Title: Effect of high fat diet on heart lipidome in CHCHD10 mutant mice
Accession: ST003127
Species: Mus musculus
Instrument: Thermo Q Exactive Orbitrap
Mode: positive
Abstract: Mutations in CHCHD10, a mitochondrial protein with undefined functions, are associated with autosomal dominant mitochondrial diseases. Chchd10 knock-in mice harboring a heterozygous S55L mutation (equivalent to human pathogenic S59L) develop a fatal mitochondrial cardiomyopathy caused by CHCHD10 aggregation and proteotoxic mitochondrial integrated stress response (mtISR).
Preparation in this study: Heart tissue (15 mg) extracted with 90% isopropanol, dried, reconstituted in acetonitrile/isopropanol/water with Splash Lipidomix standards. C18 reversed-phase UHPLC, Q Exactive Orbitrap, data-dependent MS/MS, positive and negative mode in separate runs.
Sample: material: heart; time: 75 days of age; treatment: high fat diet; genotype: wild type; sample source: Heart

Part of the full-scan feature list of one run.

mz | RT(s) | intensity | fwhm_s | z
746.5690 | 1052 | 3.7e7 | 14 | 1
603.5343 | 1052 | 2.3e7 | 22 | -
804.5874 | 1054 | 7.2e6 | 12 | 1
814.5709 | 1054 | 5.9e6 | 8 | 1
792.5887 | 1056 | 4.3e8 | 12 | 1
796.5834 | 1056 | 1.2e8 | 12 | 1
716.5219 | 1058 | 9.3e7 | 10 | 1
822.5991 | 1059 | 2.4e7 | 11 | 1
770.5087 | 1059 | 1.9e7 | 14 | 1
748.5272 | 1061 | 1.1e9 | 10 | 1
607.5081 | 1061 | 7.6e6 | 10 | 1
778.5362 | 1062 | 2.2e7 | 10 | 1
743.6056 | 1062 | 5.5e6 | 11 | 1
742.5382 | 1064 | 1.0e8 | 10 | 1
838.5579 | 1064 | 6.6e7 | 11 | 1
774.5421 | 1067 | 5.4e8 | 10 | 1
814.5579 | 1067 | 1.3e7 | 13 | 1
796.5252 | 1068 | 1.4e7 | 9 | 1
768.5890 | 1069 | 2.1e8 | 8 | 1
794.6044 | 1070 | 2.1e8 | 8 | 1
742.5733 | 1070 | 1.7e8 | 8 | 1
772.5842 | 1070 | 6.9e7 | 9 | 1
798.5995 | 1070 | 1.6e7 | 10 | 1
804.5881 | 1070 | 1.4e7 | 8 | 1
810.5998 | 1073 | 4.6e8 | 13 | 1
820.6211 | 1073 | 9.3e6 | 15 | 1
857.5842 | 1074 | 1.9e7 | 18 | 1
860.6155 | 1074 | 1.2e7 | 15 | 1
834.4933 | 1076 | 1.3e7 | 14 | 1
834.7293 | 1076 | 7.2e6 | 13 | 1
932.6245 | 1077 | 5.4e6 | 13 | 1
834.5998 | 1078 | 6.3e9 | 14 | 1
906.6055 | 1078 | 7.0e6 | 9 | 1
766.5375 | 1080 | 1.7e8 | 11 | 1
629.5482 | 1080 | 5.6e6 | 11 | 1
536.1649 | 1081 | 1.6e7 | 10 | 1
856.5811 | 1082 | 3.2e7 | 18 | -
835.5363 | 1082 | 1.2e7 | 14 | -
711.5656 | 1083 | 9.6e7 | 10 | 1
792.5532 | 1084 | 1.6e8 | 10 | 1
692.5232 | 1084 | 6.7e6 | 15 | -
550.6275 | 1084 | 6.6e6 | 13 | 1
710.5600 | 1084 | 5.8e6 | 10 | -
872.5530 | 1087 | 5.4e6 | 20 | 1
792.5891 | 1088 | 1.6e8 | 8 | 1
744.5892 | 1088 | 5.8e7 | 8 | 1
754.5373 | 1089 | 1.2e7 | 10 | 1
746.5090 | 1089 | 8.4e6 | 9 | 1
508.5814 | 1089 | 7.2e6 | 8 | 1
724.5272 | 1090 | 2.9e8 | 10 | 1
770.6041 | 1090 | 2.9e7 | 9 | 1
756.5504 | 1091 | 1.2e7 | 9 | 1
818.6043 | 1091 | 1.1e7 | 14 | 1
772.5243 | 1091 | 6.1e6 | 9 | 1
822.5994 | 1092 | 1.1e7 | 10 | 1
734.5689 | 1093 | 1.5e9 | 9 | 1
840.5734 | 1093 | 2.9e7 | 11 | 1
750.5427 | 1095 | 2.5e8 | 9 | 1
782.5662 | 1097 | 2.5e7 | 13 | 1
760.5842 | 1098 | 4.0e9 | 11 | 1
731.6055 | 1098 | 4.4e8 | 11 | 1
531.5472 | 1098 | 4.3e7 | 10 | 1
776.5577 | 1098 | 2.6e7 | 11 | 1
513.5367 | 1099 | 7.6e7 | 10 | 1
512.5307 | 1099 | 5.7e6 | 9 | -
832.5805 | 1103 | 1.9e7 | 10 | 1
810.5996 | 1104 | 5.7e9 | 13 | 1
811.7051 | 1104 | 5.8e6 | 7 | -
836.6144 | 1107 | 8.3e8 | 11 | 1
768.5531 | 1109 | 2.1e7 | 11 | 1
818.5681 | 1109 | 8.1e6 | 13 | 1
700.5268 | 1111 | 2.8e7 | 10 | 1
762.5427 | 1111 | 2.1e7 | 11 | 1
753.5610 | 1111 | 7.6e6 | 10 | 1
792.5529 | 1112 | 2.7e9 | 10 | 1
757.6211 | 1112 | 1.0e8 | 9 | 1
651.5343 | 1112 | 3.9e7 | 10 | 1
814.5339 | 1112 | 1.8e7 | 13 | 1
893.6715 | 1112 | 5.7e6 | 9 | 1
783.6380 | 1113 | 6.8e6 | 9 | 1
790.5581 | 1115 | 2.8e7 | 11 | 1
726.5428 | 1115 | 2.5e7 | 9 | 1
818.6040 | 1119 | 8.9e7 | 11 | 1
794.6033 | 1119 | 6.2e7 | 14 | 1
786.5026 | 1119 | 1.3e7 | 13 | 1
605.5493 | 1119 | 9.6e6 | 13 | 1
786.6001 | 1121 | 5.0e9 | 14 | 1
848.6156 | 1123 | 2.1e7 | 9 | 1
750.5427 | 1126 | 1.3e8 | 9 | 1
808.5808 | 1126 | 3.7e7 | 14 | 1
824.5543 | 1127 | 6.3e6 | 14 | 1
718.5374 | 1130 | 4.3e7 | 11 | 1
776.5581 | 1130 | 2.8e7 | 10 | 1
682.5395 | 1130 | 8.4e6 | 10 | 1
824.6159 | 1130 | 6.8e6 | 16 | 1
862.6305 | 1131 | 8.3e7 | 8 | 1
790.5324 | 1132 | 2.1e7 | 17 | 1
796.6194 | 1134 | 6.2e7 | 13 | 1
820.6203 | 1134 | 5.5e7 | 20 | 1
768.5531 | 1135 | 2.5e9 | 11 | 1
627.5341 | 1135 | 4.3e7 | 11 | 1
869.6716 | 1135 | 7.6e6 | 10 | 1
836.6149 | 1136 | 2.1e9 | 11 | 1
733.6210 | 1136 | 2.5e7 | 11 | 1
738.5434 | 1136 | 7.7e6 | 11 | 1
794.5681 | 1137 | 1.2e8 | 11 | 1
748.5839 | 1139 | 1.8e7 | 10 | 1
812.6149 | 1140 | 9.3e8 | 11 | 1
718.5734 | 1140 | 4.3e7 | 10 | 1
774.5994 | 1143 | 9.8e7 | 11 | 1
794.6044 | 1144 | 1.2e8 | 10 | 1
744.5889 | 1144 | 1.1e8 | 10 | 1
858.5962 | 1144 | 8.0e6 | 10 | 1
745.6210 | 1145 | 7.6e7 | 12 | 1
792.6256 | 1145 | 7.5e6 | 10 | 1
824.6145 | 1146 | 3.7e7 | 10 | 1
766.5353 | 1147 | 9.0e6 | 9 | 1
829.6781 | 1148 | 5.9e6 | 9 | 1
744.5535 | 1150 | 3.8e8 | 9 | 1
603.5349 | 1150 | 8.6e6 | 10 | 1
802.5734 | 1151 | 3.2e7 | 10 | 1
520.5084 | 1151 | 1.1e7 | 10 | 1
538.5190 | 1151 | 7.4e6 | 10 | 1
782.5675 | 1152 | 9.9e6 | 14 | 1
806.5675 | 1152 | 8.6e6 | 11 | 1
635.5388 | 1152 | 7.3e6 | 10 | 1
776.5580 | 1153 | 1.3e9 | 10 | 1
752.5580 | 1153 | 1.0e8 | 10 | 1
720.5893 | 1153 | 6.4e7 | 11 | 1
746.6047 | 1154 | 1.5e8 | 10 | 1
771.6372 | 1154 | 2.5e7 | 9 | 1
658.5397 | 1154 | 1.9e7 | 9 | 1
780.5719 | 1154 | 7.2e6 | 11 | -
798.5394 | 1157 | 2.3e7 | 14 | 1
684.5557 | 1158 | 9.8e6 | 9 | 1
796.6197 | 1159 | 6.2e7 | 9 | 1
800.6150 | 1159 | 3.7e7 | 13 | 1
770.6051 | 1160 | 2.9e7 | 10 | 1
610.1837 | 1160 | 2.8e7 | 9 | 1
822.6357 | 1160 | 2.2e7 | 12 | 1
838.6307 | 1161 | 1.2e9 | 12 | 1
860.6123 | 1161 | 1.4e7 | 8 | 1
862.6300 | 1162 | 2.4e7 | 12 | 1
794.5686 | 1165 | 9.0e8 | 9 | 1
653.5498 | 1165 | 1.1e7 | 9 | 1
608.5246 | 1166 | 7.1e6 | 16 | 1
816.5504 | 1167 | 2.2e7 | 12 | 1
770.5686 | 1168 | 4.3e7 | 10 | 1
864.6458 | 1169 | 1.7e7 | 13 | 1
820.6198 | 1171 | 2.2e7 | 9 | 1
634.5400 | 1173 | 6.3e7 | 9 | 1
772.6207 | 1173 | 2.3e7 | 9 | 1
782.5679 | 1173 | 7.9e6 | 9 | 1
850.6293 | 1173 | 7.0e6 | 9 | 1
774.5411 | 1174 | 1.3e7 | 10 | 1
617.5129 | 1174 | 7.8e6 | 9 | 1
599.5036 | 1174 | 6.3e6 | 9 | 1
736.5441 | 1174 | 5.4e6 | 9 | 1
663.4530 | 1175 | 1.8e8 | 9 | 1
764.5732 | 1175 | 8.6e7 | 9 | 1
750.5587 | 1175 | 3.7e7 | 8 | 1
680.4797 | 1175 | 2.9e7 | 9 | 1
702.5426 | 1175 | 1.9e7 | 9 | 1
723.5095 | 1175 | 5.6e6 | 7 | 1
762.6001 | 1176 | 5.9e8 | 9 | 1
752.5585 | 1176 | 4.9e8 | 9 | 1
784.5801 | 1176 | 6.4e6 | 10 | 1
778.5739 | 1177 | 1.4e8 | 10 | 1
788.6155 | 1180 | 3.3e9 | 13 | 1
788.7132 | 1182 | 6.6e6 | 13 | -
788.6765 | 1183 | 1.0e7 | 14 | 1
759.6369 | 1184 | 6.4e8 | 12 | 1
781.6201 | 1184 | 1.1e7 | 15 | 1
536.6124 | 1185 | 1.9e7 | 12 | 1
796.5835 | 1188 | 1.1e8 | 9 | 1
811.6671 | 1188 | 1.0e8 | 12 | 1
814.6306 | 1189 | 6.3e8 | 10 | 1
755.5781 | 1189 | 8.6e6 | 9 | 1
785.6526 | 1191 | 1.3e8 | 10 | 1
728.5582 | 1191 | 8.9e7 | 10 | 1
780.5897 | 1191 | 2.0e7 | 10 | 1
532.4392 | 1191 | 7.4e6 | 10 | 1
658.5399 | 1192 | 2.2e7 | 10 | 1
515.4127 | 1192 | 8.0e6 | 9 | 1
750.5375 | 1193 | 6.2e6 | 12 | 1
537.5351 | 1195 | 6.0e7 | 10 | 1
638.6555 | 1195 | 1.5e7 | 10 | 1
624.6401 | 1195 | 6.1e6 | 9 | 1
684.5556 | 1196 | 2.4e7 | 10 | 1
822.6345 | 1196 | 8.8e6 | 21 | 1
807.6345 | 1196 | 6.8e6 | 14 | 1
689.5109 | 1196 | 6.4e6 | 9 | 1
844.6441 | 1199 | 7.1e6 | 15 | 1
778.5742 | 1202 | 9.0e7 | 9 | 1
800.5554 | 1202 | 1.6e7 | 9 | 1
874.6675 | 1203 | 8.6e6 | 9 | 1
720.5536 | 1203 | 5.9e6 | 11 | 1
746.5692 | 1206 | 5.7e7 | 9 | 1
824.6516 | 1209 | 1.0e7 | 11 | 1
848.6517 | 1209 | 8.9e6 | 11 | 1
